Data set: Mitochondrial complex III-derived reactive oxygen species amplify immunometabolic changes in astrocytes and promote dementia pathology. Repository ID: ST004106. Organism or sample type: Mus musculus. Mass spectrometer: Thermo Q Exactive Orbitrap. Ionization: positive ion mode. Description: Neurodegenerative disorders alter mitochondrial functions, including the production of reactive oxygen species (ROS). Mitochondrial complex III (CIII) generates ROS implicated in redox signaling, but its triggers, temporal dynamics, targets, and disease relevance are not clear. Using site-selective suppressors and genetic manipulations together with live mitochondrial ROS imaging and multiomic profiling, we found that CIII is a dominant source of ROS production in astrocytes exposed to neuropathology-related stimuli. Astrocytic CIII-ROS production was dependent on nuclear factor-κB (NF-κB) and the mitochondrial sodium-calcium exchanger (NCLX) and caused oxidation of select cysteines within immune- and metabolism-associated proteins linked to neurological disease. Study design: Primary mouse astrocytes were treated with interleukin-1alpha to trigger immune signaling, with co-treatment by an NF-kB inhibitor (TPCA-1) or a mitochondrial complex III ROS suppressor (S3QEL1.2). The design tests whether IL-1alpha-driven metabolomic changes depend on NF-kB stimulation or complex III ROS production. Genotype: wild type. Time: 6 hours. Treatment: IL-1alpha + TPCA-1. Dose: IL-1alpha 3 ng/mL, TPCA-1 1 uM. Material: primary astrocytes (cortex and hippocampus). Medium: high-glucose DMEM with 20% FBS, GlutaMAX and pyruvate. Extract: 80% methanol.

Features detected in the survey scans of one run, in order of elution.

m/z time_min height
99.784 11.00 5.8e4
98.983 11.02 1.6e5
304.031 11.02 1.4e5
197.164 11.02 1.4e5
514.176 11.02 9.2e4
207.078 11.02 7.1e4
311.084 11.04 2.3e5
270.148 11.04 8.1e4
326.013 11.04 5.2e4
172.096 11.04 4.2e4
359.168 11.06 2.9e5
381.150 11.06 1.7e5
352.111 11.06 1.5e5
215.570 11.06 1.4e5
339.142 11.06 1.3e5
283.045 11.06 9.1e4
284.032 11.06 8.3e4
164.070 11.06 4.9e4
222.029 11.08 4.2e5
184.059 11.08 3.4e5
184.057 11.08 3.0e5
347.155 11.08 2.5e5
531.135 11.08 2.2e5
297.588 11.08 1.6e5
307.104 11.08 1.6e5
487.097 11.08 1.2e5
377.150 11.08 9.8e4
366.024 11.08 7.2e4
71.072 11.08 3.8e4
509.079 11.08 3.3e4
469.656 11.10 1.4e5
535.120 11.10 1.1e5
335.579 11.10 9.2e4
578.226 11.10 7.5e4
494.151 11.10 6.9e4
166.026 11.12 2.8e5
98.983 11.12 2.6e5
86.096 11.12 2.4e5
166.051 11.12 2.2e5
140.010 11.12 1.7e5
91.783 11.12 1.7e5
572.185 11.12 1.2e5
150.058 11.12 1.1e5
301.151 11.12 9.3e4
118.089 11.12 9.2e4
943.647 11.12 4.0e4
696.201 11.14 2.2e5
441.175 11.14 2.1e5
307.090 11.14 1.2e5
199.001 11.14 1.2e5
100.039 11.14 3.7e4
154.086 11.14 3.2e4
208.075 11.16 1.7e5
210.100 11.16 1.2e5
199.180 11.16 7.7e4
140.070 11.16 4.3e4
97.039 11.18 1.3e5
138.066 11.18 6.6e4
184.044 11.20 1.4e5
184.030 11.20 1.3e5
184.140 11.20 8.9e4
440.132 11.20 8.6e4
184.112 11.20 8.1e4
697.193 11.20 6.6e4
230.139 11.20 6.5e4
80.973 11.20 4.4e4
173.092 11.20 3.6e4
433.112 11.22 2.6e5
110.060 11.22 2.4e5
184.097 11.22 1.4e5
529.112 11.22 1.3e5
162.021 11.22 1.0e5
112.075 11.22 7.7e4
94.045 11.22 7.3e4
124.075 11.22 6.6e4
180.052 11.22 5.5e4
798.239 11.24 1.8e5
86.096 11.24 1.7e5
820.216 11.24 1.6e5
401.150 11.24 7.3e4
551.122 11.24 5.9e4
233.058 11.26 3.1e5
137.071 11.26 2.4e5
307.100 11.26 1.6e5
638.160 11.26 1.5e5
218.113 11.26 1.4e5
291.064 11.26 1.1e5
176.139 11.26 1.1e5
557.130 11.26 8.2e4
459.184 11.26 6.0e4
76.020 11.26 5.9e4
412.112 11.26 4.5e4
272.017 11.26 4.0e4
489.194 11.28 2.4e5
307.082 11.28 2.4e5
166.051 11.28 2.3e5
77.021 11.28 1.9e5
76.021 11.28 1.6e5
277.122 11.28 1.1e5
298.096 11.28 1.1e5
463.125 11.28 1.1e5
99.055 11.28 8.8e4
922.256 11.28 7.2e4
136.075 11.28 7.0e4
168.066 11.28 6.7e4
227.060 11.28 6.1e4
515.135 11.28 6.0e4
135.055 11.28 5.4e4
371.086 11.28 5.3e4
163.136 11.28 3.6e4
326.126 11.30 7.5e4
390.081 11.30 4.4e4
159.113 11.30 4.3e4
326.107 11.32 2.0e5
366.143 11.32 1.9e5
659.138 11.32 1.6e5
162.022 11.32 1.3e5
386.112 11.32 1.0e5
366.096 11.32 8.0e4
290.079 11.32 7.7e4
263.160 11.32 6.4e4
144.102 11.32 5.3e4
428.037 11.32 5.2e4
102.091 11.32 5.1e4
134.081 11.32 3.3e4
613.212 11.34 4.0e5
247.166 11.34 3.7e5
519.178 11.34 2.5e5
308.066 11.34 2.0e5
635.195 11.34 1.8e5
450.157 11.34 1.5e5
389.344 11.34 1.4e5
511.177 11.34 1.4e5
245.058 11.34 1.2e5
518.129 11.34 1.1e5
166.054 11.34 9.2e4
334.124 11.34 9.0e4
142.032 11.34 7.0e4
149.080 11.34 6.9e4
148.037 11.34 5.2e4
142.086 11.34 5.2e4
177.087 11.36 1.4e5
499.095 11.36 9.3e4
392.287 11.36 8.0e4
108.044 11.36 5.2e4
556.191 11.38 2.9e5
175.082 11.38 1.7e5
386.067 11.38 1.2e5
432.173 11.38 1.2e5
260.073 11.38 7.4e4
127.050 11.38 6.2e4
405.197 11.38 5.9e4
345.140 11.38 5.2e4
151.061 11.38 5.0e4
148.079 11.40 4.1e5
477.113 11.40 2.7e5
132.054 11.40 1.9e5
454.155 11.40 1.7e5
130.044 11.40 1.3e5
232.081 11.40 1.3e5
250.105 11.40 1.3e5
303.177 11.40 1.1e5
211.056 11.40 7.6e4
229.227 11.40 6.7e4
642.146 11.40 3.2e4
148.072 11.42 2.3e5
768.120 11.42 1.5e5
808.583 11.42 1.4e5
157.074 11.42 1.3e5
288.118 11.42 8.9e4
289.161 11.42 8.4e4
181.028 11.42 6.0e4
168.076 11.42 3.5e4
131.034 11.44 3.2e5
189.087 11.44 2.5e5
194.117 11.44 2.4e5
344.085 11.44 2.2e5
172.060 11.44 2.1e5
703.573 11.44 2.0e5
732.552 11.44 1.6e5
275.171 11.44 1.5e5
232.100 11.44 1.2e5
206.048 11.44 1.1e5
418.129 11.44 1.0e5
464.135 11.44 1.0e5
230.050 11.44 9.9e4
812.611 11.44 8.6e4
252.107 11.44 8.1e4
293.071 11.44 8.1e4
85.028 11.44 7.3e4
195.087 11.44 5.9e4
218.186 11.44 5.8e4
345.104 11.44 3.7e4
160.075 11.46 3.5e5
595.157 11.46 2.9e5
110.071 11.46 2.8e5
295.113 11.46 2.4e5
735.571 11.46 1.7e5
287.063 11.46 1.6e5
786.598 11.46 1.6e5
731.604 11.46 1.5e5
274.212 11.46 1.3e5
353.107 11.46 1.1e5
323.181 11.46 9.8e4
151.096 11.46 9.7e4
471.140 11.46 9.1e4
284.032 11.46 7.4e4
265.102 11.46 6.0e4
304.099 11.48 2.4e5
365.104 11.48 2.1e5
226.037 11.48 1.9e5
158.081 11.48 1.2e5
359.147 11.48 7.9e4
558.157 11.48 5.2e4
324.085 11.48 3.2e4
194.084 11.49 4.2e5
170.042 11.49 2.4e5
339.064 11.49 2.2e5
261.155 11.49 2.0e5
214.090 11.49 2.0e5
103.058 11.49 1.7e5
290.170 11.49 1.5e5
493.122 11.49 1.5e5
762.591 11.49 1.4e5
252.082 11.49 1.2e5
124.024 11.49 1.2e5
130.056 11.49 1.0e5
491.128 11.49 1.0e5
758.567 11.49 9.0e4
89.060 11.49 8.0e4
169.133 11.49 7.3e4
706.536 11.49 5.5e4
306.075 11.49 5.4e4
192.024 11.51 4.4e5
352.054 11.51 2.6e5
270.063 11.51 2.0e5
617.140 11.51 1.7e5
310.112 11.51 1.4e5
168.032 11.51 1.2e5
296.106 11.51 1.0e5
353.080 11.51 9.5e4
234.144 11.51 8.8e4
159.157 11.51 8.6e4
274.103 11.51 8.2e4
80.049 11.51 7.9e4
457.096 11.51 7.9e4
326.030 11.51 7.6e4
139.050 11.51 7.4e4
768.551 11.51 7.1e4
370.003 11.51 6.2e4
331.098 11.53 4.5e5
285.119 11.53 2.2e5
436.142 11.53 1.9e5
279.154 11.53 1.3e5
414.159 11.53 9.6e4
789.617 11.53 9.6e4
639.120 11.53 8.8e4
353.093 11.53 8.7e4
331.110 11.53 8.6e4
809.586 11.53 7.3e4
218.149 11.53 5.2e4
536.174 11.53 4.9e4
163.073 11.55 4.2e5
213.098 11.55 2.6e5
332.038 11.55 2.5e5
471.125 11.55 1.1e5
324.128 11.55 7.9e4
367.123 11.55 7.8e4
836.613 11.55 6.1e4
471.111 11.55 5.1e4
241.154 11.55 4.9e4
746.566 11.55 4.7e4
345.126 11.57 1.2e5
511.095 11.57 8.4e4
443.090 11.57 6.4e4
311.059 11.57 6.0e4
145.062 11.57 5.5e4
784.580 11.57 4.9e4
367.096 11.57 4.8e4
489.114 11.59 3.0e5
345.113 11.59 2.9e5
200.032 11.59 2.1e5
169.058 11.59 1.4e5
145.049 11.59 1.2e5
304.016 11.59 7.7e4
274.068 11.59 6.7e4
166.047 11.59 6.6e4
429.074 11.59 5.9e4
294.090 11.59 5.7e4
99.063 11.59 4.7e4
162.067 11.61 3.3e5
116.034 11.61 2.9e5
206.040 11.61 2.4e5
225.071 11.61 2.2e5
271.103 11.61 1.7e5
323.144 11.61 1.3e5
179.092 11.61 1.2e5
240.053 11.61 1.0e5
162.093 11.61 9.7e4
373.163 11.61 8.9e4
142.948 11.61 8.9e4
111.091 11.61 7.7e4
112.087 11.61 7.4e4
331.147 11.61 6.5e4
156.082 11.61 6.4e4
367.108 11.61 6.2e4
339.076 11.61 5.7e4
94.052 11.61 5.6e4
137.065 11.61 4.7e4
119.089 11.63 4.3e5
103.086 11.63 3.4e5
232.140 11.63 2.2e5
293.084 11.63 1.4e5
325.048 11.63 8.1e4
153.066 11.63 5.6e4
162.096 11.63 5.0e4
172.169 11.63 4.2e4
318.032 11.65 8.3e4
318.202 11.65 5.8e4
233.076 11.65 5.4e4
162.022 11.65 4.6e4
115.050 11.65 4.0e4
374.036 11.65 3.9e4
451.056 11.65 3.6e4
178.008 11.68 4.4e5
273.119 11.68 2.5e5
166.097 11.68 1.2e5
303.067 11.68 1.1e5
498.218 11.68 7.0e4
135.042 11.68 7.0e4
156.070 11.68 6.1e4
532.186 11.68 5.7e4
118.082 11.68 5.5e4
139.086 11.68 4.3e4
241.030 11.68 3.9e4
328.124 11.68 3.7e4
421.111 11.68 3.6e4
238.092 11.68 3.6e4
219.097 11.70 4.1e5
74.024 11.70 1.9e5
289.051 11.70 1.4e5
156.963 11.70 1.3e5
291.129 11.70 9.2e4
241.079 11.70 6.7e4
216.035 11.70 5.8e4
255.058 11.70 5.7e4
263.123 11.70 5.0e4
311.982 11.70 4.9e4
193.982 11.70 4.4e4
185.165 11.70 4.2e4
348.069 11.70 4.1e4
257.061 11.70 3.7e4
157.061 11.72 3.8e5
311.033 11.72 1.1e5
290.134 11.72 6.6e4
118.090 11.72 6.3e4
120.055 11.72 5.3e4
422.126 11.72 5.3e4
401.043 11.72 5.0e4
415.059 11.72 4.5e4
247.128 11.72 4.2e4
463.097 11.72 4.1e4
314.074 11.74 1.2e5
190.070 11.74 1.1e5
262.150 11.74 5.2e4
277.115 11.74 4.7e4
138.066 11.74 3.7e4
204.086 11.76 3.3e5
324.045 11.76 1.3e5
212.052 11.76 1.1e5
263.087 11.76 6.2e4
195.122 11.76 4.7e4
375.011 11.76 4.0e4
408.089 11.78 2.8e5
204.134 11.78 2.0e5
272.089 11.78 9.3e4
268.092 11.78 6.5e4
469.114 11.78 6.0e4
436.120 11.78 5.8e4
205.071 11.78 5.7e4
218.124 11.78 5.6e4
285.069 11.78 5.6e4
480.100 11.78 5.0e4
147.070 11.78 4.1e4
206.102 11.78 4.0e4
228.232 11.78 3.3e4
126.091 11.78 3.3e4
373.321 11.78 3.2e4
119.083 11.78 3.2e4
336.077 11.80 1.3e5
319.016 11.80 7.9e4
571.079 11.80 7.3e4
422.104 11.80 6.0e4
147.082 11.80 4.6e4
243.037 11.80 4.6e4
154.026 11.80 4.3e4
527.157 11.80 4.3e4
151.086 11.80 4.0e4
99.074 11.80 3.6e4
227.064 11.82 3.0e5
